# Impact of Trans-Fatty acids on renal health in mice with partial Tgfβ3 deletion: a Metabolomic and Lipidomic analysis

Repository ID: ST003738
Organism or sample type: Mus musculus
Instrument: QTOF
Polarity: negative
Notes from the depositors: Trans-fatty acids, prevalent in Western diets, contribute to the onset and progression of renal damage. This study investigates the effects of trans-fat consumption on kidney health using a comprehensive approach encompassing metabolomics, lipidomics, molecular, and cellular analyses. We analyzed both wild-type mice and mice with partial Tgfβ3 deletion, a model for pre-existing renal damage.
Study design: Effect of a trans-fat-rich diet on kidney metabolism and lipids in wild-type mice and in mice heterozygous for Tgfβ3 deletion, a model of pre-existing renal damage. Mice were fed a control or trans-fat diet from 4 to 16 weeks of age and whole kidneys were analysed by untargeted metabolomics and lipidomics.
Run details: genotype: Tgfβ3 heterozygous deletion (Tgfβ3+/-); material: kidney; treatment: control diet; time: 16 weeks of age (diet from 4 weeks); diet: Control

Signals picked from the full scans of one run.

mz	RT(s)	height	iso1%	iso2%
143.937	1583	1.2e3	-	-
610.973	1583	1.1e3	-	-
924.940	1584	1.4e3	-	-
174.997	1584	1.2e3	-	-
165.979	1584	1.1e3	-	-
1072.928	1584	1.0e3	-	-
151.897	1584	1.0e3	-	-
1112.919	1584	8.9e2	-	-
412.972	1585	1.0e3	-	-
150.961	1585	9.1e2	-	-
94.920	1586	1.3e3	-	-
262.913	1586	9.7e2	-	-
213.015	1586	8.9e2	-	-
372.975	1587	1.0e3	-	-
742.955	1588	1.7e3	-	-
524.849	1588	1.1e3	-	-
374.986	1588	1.0e3	-	-
706.961	1588	9.6e2	-	-
120.991	1588	9.6e2	-	-
180.899	1589	2.0e3	-	-
209.927	1589	1.3e3	-	-
371.902	1589	9.3e2	-	-
710.966	1589	9.0e2	-	-
330.897	1590	1.1e3	-	-
236.929	1590	1.0e3	-	-
430.929	1591	9.9e2	-	-
131.969	1591	9.8e2	-	-
254.930	1592	1.0e3	-	-
305.917	1592	9.1e2	-	-
204.941	1593	2.5e3	-	-
145.895	1593	1.6e3	-	-
228.964	1594	9.5e2	-	-
308.909	1594	9.0e2	-	-
202.940	1595	2.0e3	-	-
312.172	1596	1.5e3	-	-
1046.943	1597	8.8e2	-	-
373.954	1598	1.4e3	-	-
906.949	1598	1.0e3	-	-
128.878	1599	2.5e3	-	-
806.971	1599	1.1e3	-	-
